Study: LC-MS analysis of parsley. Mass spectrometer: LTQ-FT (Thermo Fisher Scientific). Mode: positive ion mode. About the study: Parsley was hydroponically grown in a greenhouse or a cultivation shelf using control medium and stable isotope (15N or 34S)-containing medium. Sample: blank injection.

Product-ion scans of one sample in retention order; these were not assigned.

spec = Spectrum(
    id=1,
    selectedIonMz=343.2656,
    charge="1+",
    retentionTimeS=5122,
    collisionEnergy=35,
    productMz=[109.0185, 307.1690, 325.2146],
    rel=[4, 9, 100]
)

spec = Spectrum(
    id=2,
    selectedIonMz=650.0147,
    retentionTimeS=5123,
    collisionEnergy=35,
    productMz=[219.2463, 269.1410, 284.9893, 313.1877, 338.3349, 349.3207, 351.3903, 353.3580, 391.3768, 405.3861, 407.2249, 461.3948, 462.5054, 463.3326, 477.2467, 489.5459, 491.3779, 519.2302, 527.6146, 531.6213, 533.2292, 549.2979, 561.4609, 569.7578, 575.2458, 587.5008, 589.5505, 590.4654, 591.3268, 592.9654, 604.4802, 613.6506, 614.5025, 631.2783, 631.9265, 632.5799],
    rel=[20, 24, 19, 12, 15, 37, 35, 13, 27, 24, 37, 14, 49, 25, 41, 16, 14, 15, 20, 14, 22, 22, 21, 14, 27, 34, 63, 30, 23, 48, 21, 14, 15, 100, 59, 99]
)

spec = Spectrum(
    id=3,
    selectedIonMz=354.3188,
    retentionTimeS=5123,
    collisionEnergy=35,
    productMz=[295.1222, 313.2615, 331.0418, 336.2787],
    rel=[7, 100, 35, 50]
)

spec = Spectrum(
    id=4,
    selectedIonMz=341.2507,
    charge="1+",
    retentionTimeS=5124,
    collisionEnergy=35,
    productMz=[121.0309, 135.0133, 149.0493, 209.1678, 247.2783, 305.2923, 323.2601],
    rel=[4, 7, 3, 3, 7, 5, 100]
)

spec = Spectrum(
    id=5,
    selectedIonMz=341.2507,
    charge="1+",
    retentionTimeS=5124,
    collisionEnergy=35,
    productMz=[123.0319, 247.2850, 301.2419, 307.1777, 325.2140],
    rel=[3, 3, 4, 7, 100]
)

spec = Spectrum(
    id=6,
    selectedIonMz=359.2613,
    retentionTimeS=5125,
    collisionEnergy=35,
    productMz=[227.1050, 247.1620, 251.2063, 265.1479, 313.1041, 314.8557, 341.1155, 342.3964],
    rel=[3, 6, 21, 8, 4, 3, 100, 6]
)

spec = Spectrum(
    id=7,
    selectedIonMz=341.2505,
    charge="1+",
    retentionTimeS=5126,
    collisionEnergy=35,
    productMz=[121.0755, 135.0634, 149.1031, 231.1756, 245.1929, 247.2149, 305.2118, 323.2298],
    rel=[5, 6, 3, 3, 4, 8, 5, 100]
)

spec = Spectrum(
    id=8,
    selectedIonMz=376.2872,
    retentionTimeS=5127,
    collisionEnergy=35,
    productMz=[112.0463, 122.8297, 124.9191, 141.1882, 143.1634, 151.1797, 153.1547, 170.8836, 177.1136, 182.8725, 184.9604, 200.9781, 207.9687, 215.0239, 221.0526, 238.1818, 242.8733, 244.0513, 253.2094, 269.1969, 292.1810, 295.1372, 309.1759, 311.1779, 313.0123, 320.3581, 334.8840, 336.1340, 338.1802, 341.0596, 341.7417, 346.3901, 348.2300, 357.1705, 359.3933, 360.7320],
    rel=[34, 16, 23, 51, 26, 18, 18, 31, 45, 21, 17, 26, 55, 18, 36, 35, 34, 40, 19, 21, 20, 18, 16, 16, 20, 37, 59, 18, 20, 100, 43, 23, 22, 21, 30, 84]
)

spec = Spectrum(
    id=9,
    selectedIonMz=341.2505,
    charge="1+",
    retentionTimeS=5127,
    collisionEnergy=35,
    productMz=[307.2001, 325.1642],
    rel=[8, 100]
)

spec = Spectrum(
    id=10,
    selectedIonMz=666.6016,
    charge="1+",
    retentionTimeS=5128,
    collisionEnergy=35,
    productMz=[309.1423, 325.2918, 327.7377, 369.1888, 375.2668, 377.4398, 392.2880, 393.1033, 404.2669, 405.2926, 411.3932, 415.4815, 419.4492, 421.2989, 435.2376, 437.4213, 461.3541, 465.3317, 469.5689, 493.1644, 495.2164, 505.9035, 511.5915, 535.2666, 537.2606, 577.3795, 579.0571, 593.3633, 607.4072, 608.0747, 609.2555, 621.4406, 631.5460, 649.1365, 649.7554, 658.2844],
    rel=[12, 36, 17, 16, 18, 23, 12, 15, 16, 19, 17, 40, 19, 22, 13, 20, 21, 16, 17, 23, 13, 13, 34, 23, 65, 12, 13, 26, 90, 15, 44, 53, 23, 100, 99, 25]
)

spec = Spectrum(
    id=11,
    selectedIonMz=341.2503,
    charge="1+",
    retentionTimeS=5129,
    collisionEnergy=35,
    productMz=[121.0025, 135.0921, 247.2763, 305.3041, 323.2692],
    rel=[3, 5, 6, 5, 100]
)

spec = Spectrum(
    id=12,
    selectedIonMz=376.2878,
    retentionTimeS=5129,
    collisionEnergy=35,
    productMz=[109.0943, 152.1794, 155.0827, 160.8252, 166.9742, 168.9648, 178.2024, 179.1825, 191.0526, 193.1020, 195.2235, 197.2055, 199.1791, 200.9138, 211.1805, 228.2119, 253.3057, 255.2009, 261.1771, 285.0849, 288.0241, 291.3272, 299.2214, 306.3624, 307.9833, 314.2361, 330.9044, 332.3044, 339.9735, 341.0473, 358.1700, 359.1095, 366.7166],
    rel=[11, 6, 16, 10, 9, 35, 11, 11, 10, 15, 14, 28, 25, 8, 8, 17, 5, 35, 14, 10, 7, 26, 21, 6, 6, 29, 38, 15, 16, 73, 100, 44, 15]
)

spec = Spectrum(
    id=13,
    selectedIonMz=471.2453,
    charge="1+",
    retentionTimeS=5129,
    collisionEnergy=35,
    productMz=[176.9930, 195.0388, 217.8380, 267.1680, 269.2704, 271.3012, 323.3114, 361.7942, 379.3419, 383.3945, 384.2529, 397.2646, 409.4048, 430.0468, 435.4383, 446.6986, 453.1727, 455.2389],
    rel=[8, 3, 61, 4, 5, 3, 5, 3, 4, 5, 8, 9, 3, 100, 5, 7, 17, 5]
)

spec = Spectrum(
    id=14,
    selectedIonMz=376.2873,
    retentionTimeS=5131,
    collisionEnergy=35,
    productMz=[111.1152, 113.1518, 119.0184, 122.8960, 127.0732, 150.1652, 166.0532, 168.9420, 170.0463, 172.0227, 179.1365, 204.1908, 205.8699, 208.0970, 225.0549, 234.0952, 237.2253, 249.9303, 262.1104, 265.0586, 287.1501, 298.0451, 314.2410, 316.2214, 317.0931, 325.2208, 326.9386, 330.2074, 338.1381, 340.2740, 341.2108, 343.8204, 345.1984, 358.2767, 358.9334, 376.2817],
    rel=[6, 5, 9, 5, 6, 4, 5, 26, 6, 7, 8, 32, 5, 9, 5, 7, 5, 6, 8, 5, 5, 8, 9, 5, 5, 8, 6, 5, 17, 12, 31, 7, 4, 100, 31, 5]
)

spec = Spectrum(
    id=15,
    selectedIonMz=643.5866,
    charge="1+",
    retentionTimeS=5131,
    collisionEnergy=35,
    productMz=[190.9397, 205.2534, 221.1828, 233.8487, 255.1361, 283.2548, 289.1956, 308.0040, 339.1617, 341.3345, 367.2512, 384.9003, 392.8476, 395.2840, 403.4554, 428.9875, 458.2811, 474.9890, 512.9681, 530.5443, 534.9922, 536.8609, 540.1826, 559.4425, 562.0331, 569.1525, 575.2966, 577.0888, 585.2151, 598.0220, 601.9290, 603.5870, 609.3517, 613.0433, 626.4350, 627.4484],
    rel=[12, 12, 9, 12, 13, 13, 24, 21, 15, 25, 45, 16, 12, 10, 10, 11, 10, 33, 11, 21, 24, 18, 10, 25, 12, 21, 13, 9, 25, 21, 20, 19, 29, 17, 100, 24]
)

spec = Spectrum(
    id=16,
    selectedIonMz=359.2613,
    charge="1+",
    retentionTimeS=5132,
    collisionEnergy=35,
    productMz=[121.0156, 155.0464, 196.9232, 211.0201, 264.8827, 271.2094, 285.2274, 299.1618, 310.2544, 315.3353, 341.1987],
    rel=[3, 3, 3, 5, 9, 7, 4, 3, 3, 11, 100]
)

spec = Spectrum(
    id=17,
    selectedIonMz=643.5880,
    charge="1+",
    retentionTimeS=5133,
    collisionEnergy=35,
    productMz=[252.3058, 265.1096, 267.1420, 307.2820, 321.0154, 329.1697, 340.2849, 344.9163, 349.2545, 355.2598, 364.2493, 382.3314, 391.2947, 427.1155, 436.4382, 440.4383, 441.1253, 471.9499, 496.3355, 497.9927, 500.0928, 510.3349, 541.3497, 542.0372, 543.3050, 552.0401, 556.4758, 563.4432, 564.5246, 584.3898, 586.7036, 587.4368, 608.2084, 609.4882, 626.5222, 627.3007],
    rel=[19, 34, 26, 37, 19, 37, 28, 19, 29, 24, 37, 32, 38, 19, 25, 18, 33, 30, 20, 25, 22, 30, 21, 18, 22, 34, 68, 17, 20, 20, 23, 31, 20, 33, 100, 77]
)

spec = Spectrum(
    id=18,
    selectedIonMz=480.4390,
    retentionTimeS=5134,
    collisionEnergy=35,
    productMz=[167.0838, 170.7889, 185.9413, 199.2126, 205.1753, 209.2415, 261.9278, 263.2990, 267.0946, 281.1893, 295.2061, 308.0528, 320.3460, 321.3177, 334.2908, 336.2881, 349.3631, 350.9717, 352.1293, 356.3225, 365.1259, 375.2036, 381.1736, 392.3657, 393.1376, 405.3241, 409.3553, 413.6898, 420.1248, 434.4372, 435.3580, 443.9608, 445.5449, 462.4084, 463.1414, 471.2859],
    rel=[7, 7, 10, 16, 9, 7, 9, 14, 15, 12, 9, 25, 15, 17, 8, 9, 12, 7, 7, 15, 10, 18, 9, 17, 9, 11, 8, 7, 35, 22, 9, 12, 14, 100, 13, 10]
)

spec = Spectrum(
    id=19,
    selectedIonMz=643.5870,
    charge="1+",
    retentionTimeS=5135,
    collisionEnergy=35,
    productMz=[294.7373, 326.2991, 341.7238, 352.3347, 354.1909, 381.1199, 382.2632, 401.2690, 412.8169, 415.4394, 421.2305, 435.4620, 442.1644, 452.4445, 461.4473, 471.0571, 496.3130, 504.0511, 511.5042, 514.0355, 538.4996, 544.3669, 563.0533, 568.0215, 570.2335, 573.3477, 577.1148, 581.3511, 584.5688, 599.4459, 608.2930, 609.2173, 612.4363, 625.9338, 626.7155, 627.4337],
    rel=[21, 20, 28, 18, 15, 28, 18, 15, 22, 13, 13, 18, 48, 20, 21, 15, 18, 16, 19, 41, 24, 13, 13, 22, 30, 13, 21, 21, 35, 20, 16, 42, 31, 15, 59, 100]
)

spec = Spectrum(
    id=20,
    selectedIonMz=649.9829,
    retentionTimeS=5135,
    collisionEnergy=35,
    productMz=[269.2694, 293.0087, 297.0773, 307.6782, 313.2028, 346.9869, 351.3483, 379.2546, 381.2972, 389.4094, 405.2216, 417.4130, 449.2793, 457.4232, 459.4308, 461.3594, 463.3546, 477.2588, 483.2802, 487.3228, 503.6160, 509.1141, 519.3914, 545.2575, 565.2984, 569.4556, 575.5825, 576.5264, 589.5163, 590.5173, 591.4762, 593.4389, 613.7706, 615.3878, 631.3233, 632.6528],
    rel=[25, 17, 21, 16, 19, 20, 28, 17, 35, 38, 33, 16, 15, 15, 16, 27, 17, 21, 27, 17, 19, 16, 31, 28, 18, 19, 29, 15, 64, 37, 19, 31, 31, 20, 100, 55]
)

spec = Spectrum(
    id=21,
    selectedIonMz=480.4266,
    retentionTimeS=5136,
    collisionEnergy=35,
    productMz=[180.1212, 232.1438, 233.1728, 250.8117, 253.9577, 278.3199, 283.1577, 291.2896, 294.2097, 295.0170, 309.2398, 321.2844, 335.1625, 336.9402, 340.0579, 350.2676, 362.0396, 368.1488, 376.2249, 379.2640, 383.7587, 393.3329, 402.8373, 404.1953, 406.3256, 419.2475, 420.3023, 421.2061, 422.2639, 423.3030, 438.2249, 444.9285, 448.6567, 462.3965, 463.3365, 465.1715],
    rel=[6, 11, 7, 9, 28, 23, 6, 5, 8, 6, 19, 6, 8, 8, 7, 12, 7, 7, 9, 9, 23, 6, 13, 9, 6, 6, 48, 17, 23, 8, 8, 8, 10, 100, 20, 14]
)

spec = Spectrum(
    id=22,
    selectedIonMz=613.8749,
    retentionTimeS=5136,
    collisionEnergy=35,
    productMz=[253.3091, 309.2240, 311.3189, 323.0356, 335.3190, 349.3718, 351.1475, 367.2205, 377.1899, 381.1509, 382.2212, 395.3731, 400.3316, 411.4196, 420.4022, 423.4847, 438.3131, 439.6658, 465.2681, 467.2793, 469.3351, 483.2556, 484.3179, 493.3080, 525.2390, 532.6769, 537.3608, 539.3802, 553.1964, 564.2166, 571.2894, 577.4754, 578.3437, 582.5257, 595.2205, 596.3936],
    rel=[24, 20, 12, 15, 24, 14, 31, 21, 13, 27, 13, 16, 17, 15, 23, 19, 13, 11, 27, 13, 15, 35, 19, 17, 40, 15, 14, 13, 19, 30, 15, 16, 14, 12, 100, 60]
)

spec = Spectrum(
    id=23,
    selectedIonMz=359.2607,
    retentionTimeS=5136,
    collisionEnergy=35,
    productMz=[122.9594, 170.8729, 265.2433, 271.2361, 291.0391, 297.2294, 310.1515, 323.3744, 324.1820, 341.2256, 342.2559, 343.2163],
    rel=[4, 3, 8, 4, 4, 4, 3, 7, 4, 100, 3, 5]
)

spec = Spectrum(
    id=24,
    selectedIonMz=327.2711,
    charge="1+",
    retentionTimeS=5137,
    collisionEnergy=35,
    productMz=[122.9860, 164.9850, 175.0196, 180.9752, 183.0594, 199.1799, 213.1758, 215.1441, 229.0997, 249.2335, 250.7652, 252.9717, 255.1306, 285.2446, 293.3470, 297.1465, 311.2299],
    rel=[4, 4, 5, 6, 5, 4, 3, 6, 5, 3, 13, 31, 18, 3, 8, 6, 100]
)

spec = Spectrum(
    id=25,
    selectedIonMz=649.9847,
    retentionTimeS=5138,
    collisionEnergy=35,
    productMz=[237.0643, 258.7913, 263.1513, 295.1517, 347.7870, 348.7898, 361.2750, 365.0270, 385.3061, 387.2703, 408.2469, 415.2999, 442.1098, 443.3398, 445.3343, 460.3552, 461.3981, 462.5533, 475.2637, 487.2377, 503.6566, 505.7373, 521.6118, 535.6097, 537.3065, 548.4758, 560.8300, 575.2353, 589.6982, 591.3862, 592.6617, 605.4407, 613.2943, 614.9910, 631.4798, 632.4539],
    rel=[11, 10, 7, 7, 11, 10, 11, 12, 19, 32, 7, 11, 11, 13, 10, 12, 16, 8, 8, 7, 9, 8, 18, 12, 9, 10, 8, 11, 12, 10, 8, 23, 20, 8, 100, 38]
)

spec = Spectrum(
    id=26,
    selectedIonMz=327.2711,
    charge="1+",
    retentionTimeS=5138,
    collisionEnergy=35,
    productMz=[111.9820, 129.9568, 198.0994, 214.1996, 228.1129, 250.2116, 282.2618, 292.2646, 310.2200, 311.1166],
    rel=[4, 3, 4, 7, 8, 8, 5, 8, 100, 9]
)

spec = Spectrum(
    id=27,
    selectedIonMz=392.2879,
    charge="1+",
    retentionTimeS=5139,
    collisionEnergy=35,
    productMz=[122.9045, 125.1464, 139.8951, 143.0249, 148.9221, 150.0531, 155.9391, 161.1063, 166.9186, 168.0367, 181.1603, 182.1959, 191.0646, 198.8827, 210.9253, 236.2546, 278.8350, 279.9896, 285.2735, 305.2055, 308.3826, 316.2154, 319.2372, 330.1793, 343.1219, 346.1624, 350.3644, 351.2547, 354.2712, 356.1305, 357.2062, 360.3954, 361.3266, 373.3547, 374.2471, 375.2735],
    rel=[14, 9, 19, 9, 74, 100, 15, 12, 51, 9, 6, 12, 17, 8, 6, 8, 34, 14, 6, 6, 9, 7, 8, 12, 39, 36, 44, 35, 6, 8, 15, 14, 6, 34, 82, 45]
)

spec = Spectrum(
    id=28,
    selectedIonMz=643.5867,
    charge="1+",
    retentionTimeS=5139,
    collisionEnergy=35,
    productMz=[185.0082, 209.0483, 293.1140, 308.3818, 311.1317, 325.1284, 356.2164, 365.4346, 369.3354, 378.2523, 397.0787, 407.3656, 432.9926, 435.8733, 437.3189, 453.2100, 455.0035, 459.1642, 475.3107, 503.3947, 505.6154, 509.2711, 513.4775, 555.3405, 568.7493, 569.4232, 576.4321, 583.3570, 585.3682, 594.2805, 598.9634, 599.6799, 601.4241, 606.9999, 625.4644, 626.5368],
    rel=[10, 26, 14, 26, 14, 16, 11, 16, 21, 10, 12, 20, 12, 20, 13, 18, 10, 11, 13, 18, 16, 17, 13, 52, 18, 14, 11, 16, 38, 16, 13, 12, 12, 38, 100, 16]
)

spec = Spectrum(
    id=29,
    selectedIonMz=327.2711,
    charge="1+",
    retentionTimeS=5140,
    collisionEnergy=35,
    productMz=[98.9890, 157.0462, 174.9252, 181.0695, 183.1109, 197.0874, 213.1359, 215.1562, 226.9667, 229.1839, 251.0895, 252.9406, 255.1871, 269.2154, 283.1052, 288.0411, 293.2076, 294.2628, 297.0538, 311.1788, 312.1194],
    rel=[3, 4, 7, 4, 6, 5, 3, 6, 3, 5, 22, 28, 15, 3, 7, 4, 6, 5, 6, 100, 5]
)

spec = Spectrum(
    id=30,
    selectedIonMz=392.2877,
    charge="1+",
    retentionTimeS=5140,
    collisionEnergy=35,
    productMz=[123.0944, 125.0394, 131.1194, 148.9577, 149.9619, 158.8072, 166.8914, 167.9485, 173.1996, 176.0364, 183.1202, 209.2643, 212.1129, 222.0917, 229.8550, 267.2005, 278.9948, 279.8548, 288.3541, 289.1081, 305.3619, 313.3256, 314.7184, 316.1666, 331.2926, 334.4020, 342.3273, 343.2075, 347.3427, 357.2322, 359.9806, 361.1670, 364.3683, 372.3893, 374.2173, 375.0633],
    rel=[10, 5, 10, 100, 72, 5, 36, 9, 8, 5, 7, 8, 5, 5, 5, 8, 24, 42, 7, 7, 13, 10, 5, 18, 6, 10, 8, 5, 9, 5, 5, 8, 5, 4, 84, 44]
)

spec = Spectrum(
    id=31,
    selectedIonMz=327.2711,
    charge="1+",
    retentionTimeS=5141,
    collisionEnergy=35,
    productMz=[143.9467, 227.2614, 228.2304, 249.2216, 250.2899, 282.1658, 292.0278, 310.3286, 311.2889],
    rel=[3, 3, 4, 4, 7, 7, 6, 100, 3]
)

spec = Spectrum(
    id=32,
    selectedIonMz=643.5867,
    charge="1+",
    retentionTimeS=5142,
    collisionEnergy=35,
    productMz=[187.0280, 211.0261, 309.3218, 312.2900, 321.2427, 325.0759, 345.0979, 350.7218, 365.3149, 376.3763, 392.9304, 399.2072, 421.2977, 435.2006, 453.3787, 481.3131, 491.2787, 495.1974, 496.2444, 511.4482, 513.3010, 524.4858, 549.2971, 552.3682, 555.3157, 565.4825, 569.3608, 579.1024, 590.4750, 607.9491, 609.2314, 623.4506, 624.8500, 625.6908, 626.7704, 634.4321],
    rel=[25, 25, 56, 25, 23, 42, 28, 27, 21, 21, 39, 23, 24, 19, 20, 21, 23, 17, 28, 46, 46, 65, 38, 16, 34, 25, 89, 23, 63, 36, 27, 21, 55, 100, 18, 26]
)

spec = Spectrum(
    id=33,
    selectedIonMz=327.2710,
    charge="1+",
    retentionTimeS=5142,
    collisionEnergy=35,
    productMz=[98.9734, 122.8925, 137.0186, 157.0895, 174.9937, 177.0054, 183.0771, 197.1499, 239.2188, 251.0042, 252.8107, 255.1381, 269.2149, 283.2084, 288.0578, 293.2113, 297.2788, 311.2070],
    rel=[4, 6, 7, 4, 9, 4, 5, 5, 5, 23, 38, 25, 6, 8, 4, 9, 8, 100]
)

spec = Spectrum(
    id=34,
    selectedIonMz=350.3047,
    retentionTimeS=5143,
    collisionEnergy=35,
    productMz=[149.0479, 198.1872, 212.1887, 235.2837, 252.2550, 297.2202, 315.1476, 332.2330, 333.3517],
    rel=[3, 6, 11, 9, 7, 4, 16, 49, 100]
)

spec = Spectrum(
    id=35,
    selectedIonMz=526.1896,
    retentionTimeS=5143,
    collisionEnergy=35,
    productMz=[171.1310, 222.9054, 227.0084, 247.1494, 258.2910, 279.2245, 294.0978, 296.1700, 309.2421, 313.0329, 327.3715, 336.9379, 349.3867, 352.7450, 365.3441, 369.3080, 377.4247, 394.1188, 409.2368, 410.3521, 414.3522, 422.4628, 437.1350, 439.0756, 452.0678, 460.8313, 465.4711, 466.4893, 467.5627, 480.1308, 481.0541, 483.4189, 484.4969, 496.2518, 507.3319, 508.4636],
    rel=[25, 9, 9, 14, 10, 34, 10, 18, 17, 13, 17, 16, 9, 46, 8, 20, 17, 32, 14, 11, 9, 27, 18, 22, 21, 9, 38, 10, 12, 30, 35, 18, 21, 13, 100, 88]
)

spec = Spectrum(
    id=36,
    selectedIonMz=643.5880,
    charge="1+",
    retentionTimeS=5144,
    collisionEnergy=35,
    productMz=[267.2840, 309.1630, 313.1836, 324.9522, 351.2659, 366.9634, 378.2266, 381.3008, 383.4266, 421.3463, 429.0187, 437.3834, 455.3988, 457.2045, 470.2934, 490.2233, 511.4741, 512.7167, 513.3271, 551.3630, 555.6644, 565.4124, 569.3745, 581.7284, 582.9886, 583.7041, 587.0784, 597.2048, 598.1089, 599.1949, 605.6747, 607.3898, 608.4022, 611.4451, 625.4166, 626.4763],
    rel=[41, 16, 19, 16, 77, 11, 11, 29, 28, 22, 12, 23, 23, 12, 12, 16, 30, 19, 34, 13, 17, 17, 18, 14, 17, 18, 22, 63, 14, 14, 40, 50, 17, 21, 100, 46]
)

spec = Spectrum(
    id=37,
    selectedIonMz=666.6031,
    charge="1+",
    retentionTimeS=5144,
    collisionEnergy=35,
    productMz=[291.3145, 306.1974, 310.2152, 325.8493, 344.0958, 357.1879, 363.3950, 365.2479, 379.0236, 392.4088, 418.4540, 428.3325, 435.1507, 436.5206, 460.2172, 465.5078, 479.5695, 503.4713, 510.4969, 513.3267, 517.2996, 524.4070, 531.1956, 538.1585, 564.0571, 589.4045, 591.5933, 592.4375, 605.2645, 606.6219, 608.5952, 622.6081, 630.8428, 631.8510, 648.5479, 649.3044],
    rel=[15, 13, 18, 10, 24, 24, 11, 12, 11, 11, 10, 12, 12, 14, 16, 43, 15, 21, 11, 19, 12, 27, 27, 21, 18, 10, 21, 20, 12, 47, 41, 19, 24, 13, 100, 24]
)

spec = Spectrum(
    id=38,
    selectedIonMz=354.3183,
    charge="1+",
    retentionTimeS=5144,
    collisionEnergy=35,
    productMz=[128.9591, 295.3074, 313.2155, 331.0598, 336.2167],
    rel=[4, 6, 100, 33, 58]
)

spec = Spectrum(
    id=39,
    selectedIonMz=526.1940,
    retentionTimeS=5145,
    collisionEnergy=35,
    productMz=[181.0758, 193.0937, 228.9843, 247.1672, 255.1832, 291.1631, 293.0980, 295.1418, 296.0325, 306.9432, 311.2793, 323.1470, 337.4075, 373.0009, 378.3998, 390.9210, 396.3831, 407.2740, 417.1807, 425.1641, 437.4554, 450.3216, 451.2629, 459.3804, 465.4746, 466.5132, 467.4208, 468.5630, 479.5112, 485.0664, 489.4516, 491.2928, 495.2779, 507.4413, 508.4237, 510.2861],
    rel=[18, 9, 10, 14, 11, 21, 13, 23, 12, 9, 12, 10, 11, 11, 9, 9, 10, 13, 11, 12, 24, 22, 33, 18, 16, 21, 9, 21, 13, 10, 22, 19, 10, 24, 100, 10]
)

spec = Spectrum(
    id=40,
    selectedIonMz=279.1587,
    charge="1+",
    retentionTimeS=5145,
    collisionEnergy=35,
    productMz=[95.9542, 112.8577, 119.1518, 120.9209, 122.9918, 138.0761, 149.0437, 151.0276, 152.1064, 162.8141, 166.9281, 179.0204, 187.1035, 191.2013, 192.9783, 194.8789, 201.2336, 203.2088, 204.0949, 204.8867, 207.0290, 209.1132, 211.1876, 219.0149, 221.0285, 221.8653, 223.0819, 233.2096, 234.9661, 243.1976, 249.2755, 251.1423, 253.0680, 261.0940, 263.0236, 263.9644],
    rel=[5, 5, 10, 9, 9, 8, 49, 6, 9, 4, 90, 10, 13, 10, 80, 5, 20, 14, 9, 95, 19, 23, 5, 16, 94, 5, 27, 16, 54, 35, 5, 9, 15, 100, 52, 6]
)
